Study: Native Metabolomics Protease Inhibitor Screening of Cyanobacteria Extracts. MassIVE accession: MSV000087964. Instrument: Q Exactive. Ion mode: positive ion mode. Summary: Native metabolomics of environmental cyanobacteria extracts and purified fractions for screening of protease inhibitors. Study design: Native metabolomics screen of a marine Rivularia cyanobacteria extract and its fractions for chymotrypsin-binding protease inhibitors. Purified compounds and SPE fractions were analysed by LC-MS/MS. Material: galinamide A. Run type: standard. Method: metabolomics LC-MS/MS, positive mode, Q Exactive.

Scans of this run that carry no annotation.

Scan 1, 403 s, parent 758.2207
[
(758.220 80)
(503.109 16)
(429.089 18)
(415.037 15)
(359.029 43)
(355.069 21)
(344.976 12)
(299.062 100)
(281.052 13)
(239.096 26)
(225.042 14)
(167.055 21)
(149.045 16)
(91.058 13)
]

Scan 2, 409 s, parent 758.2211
[
(758.222 70)
(503.106 15)
(429.087 18)
(415.037 14)
(359.028 35)
(355.070 18)
(344.975 12)
(299.062 100)
(281.051 13)
(239.095 22)
(225.043 10)
(167.055 23)
(149.045 10)
(91.058 15)
]

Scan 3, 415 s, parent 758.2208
[
(758.222 79)
(503.109 18)
(429.089 22)
(415.036 19)
(359.028 39)
(355.070 17)
(344.977 11)
(299.062 100)
(281.052 12)
(239.095 22)
(221.085 14)
(167.055 21)
(149.044 14)
(91.058 11)
]

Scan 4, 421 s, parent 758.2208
[
(758.221 62)
(503.110 15)
(429.088 11)
(415.038 20)
(359.028 40)
(355.069 12)
(299.062 100)
(281.052 11)
(239.095 23)
(225.042 13)
(221.084 10)
(167.055 21)
(149.045 10)
(91.058 12)
]

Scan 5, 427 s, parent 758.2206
[
(758.220 74)
(503.108 13)
(429.086 18)
(415.036 22)
(359.028 47)
(355.071 14)
(344.977 11)
(299.062 100)
(281.051 13)
(239.095 26)
(225.042 11)
(167.055 18)
(149.045 13)
(91.058 13)
]

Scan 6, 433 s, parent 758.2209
[
(758.221 65)
(503.111 16)
(429.088 21)
(415.038 9)
(359.028 38)
(355.069 20)
(344.977 8)
(299.062 100)
(281.051 13)
(239.095 19)
(225.043 10)
(167.055 23)
(149.045 15)
(91.058 10)
]

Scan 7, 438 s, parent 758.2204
[
(758.222 72)
(503.109 17)
(429.090 16)
(415.036 21)
(359.028 37)
(355.069 19)
(344.976 12)
(299.062 100)
(281.051 15)
(239.095 22)
(225.043 14)
(221.084 12)
(167.055 18)
(149.045 12)
]

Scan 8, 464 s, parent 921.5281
[
(921.530 35)
(903.511 10)
(643.231 20)
(642.219 4)
(625.221 100)
(625.120 5)
(593.196 11)
(575.181 5)
(565.199 11)
(549.201 7)
(519.195 6)
(353.011 3)
(91.954 5)
(91.948 4)
]

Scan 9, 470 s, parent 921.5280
[
(921.526 28)
(903.515 14)
(643.230 22)
(642.222 3)
(625.222 100)
(593.193 11)
(583.211 4)
(575.184 5)
(565.201 14)
(549.205 5)
(519.193 5)
(470.979 2)
(315.790 3)
(91.949 4)
]

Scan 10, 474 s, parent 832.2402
[
(832.242 42)
(429.090 8)
(371.101 26)
(359.028 16)
(355.070 100)
(299.062 62)
(285.010 15)
(281.049 10)
(239.095 28)
(225.042 10)
(221.084 14)
(167.055 12)
(149.045 9)
(91.058 12)
]

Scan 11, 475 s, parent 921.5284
[
(921.529 41)
(903.518 12)
(865.800 3)
(643.232 25)
(642.226 3)
(625.221 100)
(593.197 11)
(583.211 3)
(575.181 5)
(565.199 16)
(549.209 10)
(537.207 3)
(519.194 5)
(91.951 6)
]

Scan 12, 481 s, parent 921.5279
[
(921.530 39)
(903.511 14)
(643.233 23)
(642.221 3)
(625.222 100)
(593.197 14)
(583.212 3)
(575.183 5)
(565.202 15)
(549.204 7)
(519.196 4)
(475.217 2)
(91.953 2)
(91.949 4)
]

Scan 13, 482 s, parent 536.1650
[
(536.165 53)
(519.138 17)
(503.108 15)
(415.036 16)
(359.029 9)
(344.977 10)
(299.061 100)
(281.051 15)
(239.094 7)
(223.063 5)
(221.085 3)
(167.055 16)
(149.045 13)
(91.058 6)
]

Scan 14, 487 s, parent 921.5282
[
(921.528 38)
(903.519 10)
(786.901 2)
(643.231 27)
(642.221 6)
(625.222 100)
(593.194 14)
(583.209 3)
(575.183 6)
(565.202 14)
(549.203 11)
(519.195 6)
(499.432 2)
(91.949 4)
]

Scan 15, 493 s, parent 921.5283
[
(921.530 45)
(903.524 15)
(823.266 3)
(731.636 3)
(643.231 30)
(642.213 6)
(625.221 100)
(597.221 3)
(593.193 8)
(575.187 6)
(565.200 12)
(549.204 9)
(161.982 3)
(91.952 7)
]

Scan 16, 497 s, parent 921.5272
[
(921.527 49)
(903.516 12)
(643.232 35)
(642.221 5)
(625.220 100)
(593.192 9)
(575.186 6)
(565.197 13)
(549.206 7)
(537.204 6)
(315.851 8)
(315.816 6)
(78.960 5)
(78.954 4)
]

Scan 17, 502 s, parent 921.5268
[
(921.531 48)
(903.515 12)
(800.928 5)
(643.233 53)
(642.218 5)
(625.221 100)
(593.191 14)
(575.185 6)
(565.203 15)
(549.204 9)
(519.193 7)
(493.175 5)
(325.752 4)
(91.950 8)
]
